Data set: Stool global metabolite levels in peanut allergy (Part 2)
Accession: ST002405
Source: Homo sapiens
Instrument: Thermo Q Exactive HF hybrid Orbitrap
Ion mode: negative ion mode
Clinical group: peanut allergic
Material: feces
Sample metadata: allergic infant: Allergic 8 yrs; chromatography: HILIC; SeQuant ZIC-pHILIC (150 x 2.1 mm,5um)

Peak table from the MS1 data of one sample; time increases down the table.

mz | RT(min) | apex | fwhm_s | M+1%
169.991 | 4.37 | 5.8e4 | 6 | -
191.118 | 4.37 | 5.7e4 | 12 | -
295.082 | 4.37 | 4.9e4 | 21 | -
283.082 | 4.37 | 4.9e4 | 18 | -
393.229 | 4.37 | 4.7e4 | 11 | -
199.134 | 4.37 | 4.6e4 | 18 | -
159.102 | 4.37 | 4.4e4 | 15 | -
409.260 | 4.37 | 4.2e4 | 12 | -
241.071 | 4.39 | 1.2e5 | 50 | -
101.301 | 4.39 | 1.1e5 | 18 | -
91.038 | 4.39 | 9.4e4 | 13 | -
234.169 | 4.39 | 6.8e4 | 13 | -
198.107 | 4.39 | 6.7e4 | 10 | -
315.181 | 4.39 | 6.0e4 | 10 | -
381.228 | 4.39 | 5.9e4 | 12 | -
233.154 | 4.39 | 5.4e4 | 17 | -
383.207 | 4.39 | 5.4e4 | 10 | -
179.099 | 4.39 | 5.3e4 | 23 | -
143.071 | 4.39 | 5.0e4 | 14 | -
267.124 | 4.39 | 4.7e4 | 13 | -
100.819 | 4.41 | 1.2e5 | 17 | -
259.155 | 4.41 | 1.1e5 | 34 | -
185.045 | 4.41 | 9.6e4 | 22 | -
322.129 | 4.41 | 5.1e4 | 7 | -
150.030 | 4.43 | 8.5e4 | 29 | -
245.139 | 4.43 | 7.6e4 | 9 | -
129.091 | 4.43 | 7.2e4 | 28 | -
132.048 | 4.43 | 5.8e4 | 6 | -
465.286 | 4.43 | 5.4e4 | 16 | -
176.094 | 4.43 | 4.4e4 | 29 | -
151.039 | 4.43 | 4.4e4 | 12 | -
125.035 | 4.46 | 1.3e5 | 6 | -
351.181 | 4.46 | 1.2e5 | 25 | -
255.087 | 4.46 | 1.0e5 | 25 | -
151.023 | 4.46 | 9.0e4 | 27 | -
160.003 | 4.46 | 7.8e4 | 18 | -
212.093 | 4.46 | 7.8e4 | 46 | -
225.077 | 4.46 | 7.1e4 | 38 | -
204.568 | 4.46 | 6.9e4 | 17 | -
201.040 | 4.46 | 6.9e4 | 9 | -
245.147 | 4.46 | 6.7e4 | 16 | -
169.433 | 4.46 | 6.4e4 | 25 | -
343.103 | 4.46 | 6.2e4 | 22 | -
191.100 | 4.46 | 6.1e4 | 27 | -
250.659 | 4.46 | 5.4e4 | 17 | -
127.039 | 4.46 | 5.0e4 | 12 | -
211.097 | 4.46 | 4.9e4 | 15 | -
316.188 | 4.46 | 4.6e4 | 10 | -
235.113 | 4.46 | 4.5e4 | 9 | -
266.103 | 4.46 | 4.5e4 | 14 | -
332.077 | 4.46 | 4.5e4 | 10 | -
74.990 | 4.46 | 4.3e4 | 9 | -
111.019 | 4.48 | 9.0e4 | 8 | -
228.136 | 4.48 | 7.2e4 | 24 | -
169.086 | 4.48 | 6.8e4 | 23 | -
194.045 | 4.48 | 6.6e4 | 47 | -
153.032 | 4.48 | 5.8e4 | 6 | -
254.103 | 4.48 | 5.7e4 | 14 | -
254.054 | 4.48 | 5.4e4 | 22 | -
301.202 | 4.48 | 4.2e4 | 9 | -
425.255 | 4.48 | 4.2e4 | 17 | -
423.275 | 4.48 | 4.2e4 | 14 | -
185.081 | 4.48 | 4.2e4 | 12 | -
131.071 | 4.50 | 2.0e5 | 13 | -
315.124 | 4.50 | 1.6e5 | 59 | 28
162.902 | 4.50 | 1.4e5 | 10 | -
138.019 | 4.50 | 1.3e5 | 12 | -
227.140 | 4.50 | 1.2e5 | 37 | -
101.024 | 4.50 | 1.1e5 | 9 | -
611.088 | 4.50 | 9.7e4 | 14 | -
249.088 | 4.50 | 9.4e4 | 29 | -
164.899 | 4.50 | 9.0e4 | 12 | -
609.091 | 4.50 | 8.9e4 | 20 | -
269.176 | 4.50 | 6.3e4 | 31 | -
136.076 | 4.50 | 6.2e4 | 6 | -
199.115 | 4.50 | 6.1e4 | 23 | -
165.019 | 4.50 | 5.8e4 | 11 | -
239.056 | 4.50 | 4.9e4 | 15 | -
212.039 | 4.50 | 4.8e4 | 6 | -
189.102 | 4.50 | 4.5e4 | 14 | -
248.093 | 4.52 | 2.5e5 | 38 | -
227.056 | 4.52 | 2.0e5 | 28 | -
143.107 | 4.52 | 1.6e5 | 13 | -
236.093 | 4.52 | 1.6e5 | 41 | -
185.045 | 4.52 | 1.3e5 | 44 | -
116.933 | 4.52 | 1.0e5 | 8 | -
205.115 | 4.52 | 1.0e5 | 24 | -
157.050 | 4.52 | 9.5e4 | 31 | -
153.091 | 4.52 | 8.2e4 | 13 | -
116.071 | 4.52 | 8.0e4 | 16 | -
227.103 | 4.52 | 7.1e4 | 23 | -
98.024 | 4.52 | 6.9e4 | 14 | -
187.097 | 4.52 | 6.7e4 | 29 | -
91.039 | 4.52 | 6.5e4 | 24 | -
95.979 | 4.52 | 6.4e4 | 13 | -
149.060 | 4.52 | 6.0e4 | 18 | -
191.057 | 4.52 | 5.7e4 | 15 | -
207.131 | 4.52 | 5.7e4 | 30 | -
357.191 | 4.52 | 5.7e4 | 6 | -
194.012 | 4.52 | 5.7e4 | 17 | -
243.087 | 4.52 | 5.4e4 | 36 | -
333.134 | 4.52 | 5.4e4 | 17 | -
439.233 | 4.52 | 5.2e4 | 4 | -
303.181 | 4.52 | 4.8e4 | 22 | -
249.080 | 4.52 | 4.2e4 | 15 | -
157.123 | 4.54 | 1.6e5 | 49 | -
170.094 | 4.54 | 1.2e5 | 13 | -
172.097 | 4.54 | 1.2e5 | 20 | -
297.170 | 4.54 | 7.7e4 | 21 | -
119.024 | 4.54 | 7.4e4 | 18 | -
91.039 | 4.54 | 7.1e4 | 17 | -
160.077 | 4.54 | 6.4e4 | 13 | -
132.045 | 4.54 | 5.5e4 | 24 | -
304.161 | 4.54 | 5.4e4 | 18 | -
246.099 | 4.54 | 5.4e4 | 14 | -
93.018 | 4.54 | 4.3e4 | 6 | -
118.058 | 4.56 | 1.3e5 | 14 | -
125.035 | 4.58 | 2.4e5 | 11 | -
287.186 | 4.58 | 1.5e5 | 75 | -
189.030 | 4.58 | 1.4e5 | 36 | -
250.157 | 4.58 | 1.3e5 | 28 | -
137.024 | 4.58 | 1.2e5 | 18 | -
188.092 | 4.58 | 8.5e4 | 22 | -
171.029 | 4.58 | 7.9e4 | 13 | -
125.898 | 4.58 | 7.6e4 | 24 | -
249.050 | 4.58 | 6.4e4 | 13 | -
293.919 | 4.58 | 5.3e4 | 6 | -
295.917 | 4.58 | 5.1e4 | 6 | -
311.186 | 4.58 | 4.4e4 | 14 | -
144.975 | 4.60 | 1.9e5 | 35 | -
137.024 | 4.60 | 1.4e5 | 17 | -
153.055 | 4.60 | 1.2e5 | 9 | -
105.935 | 4.60 | 1.2e5 | 17 | -
241.083 | 4.60 | 1.0e5 | 25 | -
206.123 | 4.60 | 9.5e4 | 41 | -
116.071 | 4.60 | 8.3e4 | 15 | -
409.140 | 4.60 | 7.9e4 | 79 | -
130.086 | 4.60 | 7.3e4 | 29 | -
213.022 | 4.60 | 6.9e4 | 11 | -
142.081 | 4.60 | 6.0e4 | 18 | -
155.095 | 4.60 | 6.0e4 | 16 | -
213.134 | 4.60 | 5.8e4 | 19 | -
143.034 | 4.60 | 5.3e4 | 14 | -
188.035 | 4.60 | 5.2e4 | 24 | -
257.060 | 4.60 | 5.1e4 | 28 | -
143.071 | 4.60 | 5.0e4 | 4 | -
241.646 | 4.60 | 5.0e4 | 27 | -
199.080 | 4.60 | 4.9e4 | 34 | -
242.103 | 4.60 | 4.8e4 | 38 | -
162.097 | 4.60 | 4.7e4 | 9 | -
244.127 | 4.60 | 4.7e4 | 14 | -
195.077 | 4.60 | 4.3e4 | 10 | -
205.867 | 4.62 | 1.1e5 | 10 | -
117.032 | 4.62 | 8.1e4 | 28 | -
138.019 | 4.62 | 7.9e4 | 7 | -
245.139 | 4.62 | 7.7e4 | 40 | -
170.082 | 4.62 | 7.7e4 | 25 | -
176.038 | 4.62 | 7.6e4 | 9 | -
212.834 | 4.62 | 7.4e4 | 11 | -
212.104 | 4.62 | 6.2e4 | 9 | -
176.035 | 4.62 | 5.6e4 | 18 | -
287.077 | 4.62 | 5.5e4 | 27 | -
195.085 | 4.62 | 5.5e4 | 11 | -
107.933 | 4.62 | 5.2e4 | 12 | -
226.120 | 4.62 | 5.2e4 | 18 | -
393.228 | 4.62 | 5.1e4 | 9 | -
261.171 | 4.62 | 4.5e4 | 27 | -
216.830 | 4.62 | 4.4e4 | 11 | -
105.935 | 4.64 | 1.3e5 | 12 | -
203.868 | 4.64 | 1.1e5 | 11 | -
214.832 | 4.64 | 8.0e4 | 12 | -
196.110 | 4.64 | 6.9e4 | 28 | -
152.079 | 4.64 | 5.8e4 | 8 | -
203.129 | 4.64 | 5.8e4 | 11 | -
196.866 | 4.66 | 2.0e5 | 10 | -
125.900 | 4.66 | 8.5e4 | 17 | -
103.066 | 4.66 | 6.8e4 | 9 | -
209.118 | 4.66 | 5.1e4 | 32 | -
198.865 | 4.66 | 4.8e4 | 11 | -
127.039 | 4.66 | 4.6e4 | 35 | -
194.868 | 4.68 | 1.8e5 | 12 | -
153.055 | 4.68 | 1.4e5 | 14 | -
213.132 | 4.68 | 9.4e4 | 38 | -
145.751 | 4.68 | 8.7e4 | 11 | -
96.969 | 4.68 | 8.4e4 | 18 | -
111.019 | 4.68 | 7.3e4 | 19 | -
179.114 | 4.68 | 7.1e4 | 12 | -
107.933 | 4.68 | 6.4e4 | 9 | -
144.066 | 4.68 | 5.3e4 | 15 | -
327.108 | 4.68 | 5.0e4 | 39 | -
169.050 | 4.68 | 4.7e4 | 38 | -
143.107 | 4.71 | 1.1e5 | 20 | -
184.110 | 4.71 | 8.8e4 | 28 | -
192.107 | 4.71 | 7.7e4 | 11 | -
256.168 | 4.71 | 7.2e4 | 30 | 37
149.089 | 4.71 | 6.0e4 | 19 | -
73.028 | 4.71 | 5.8e4 | 15 | -
171.066 | 4.71 | 5.3e4 | 13 | -
278.067 | 4.72 | 5.4e4 | 27 | -
189.076 | 4.72 | 5.1e4 | 14 | -
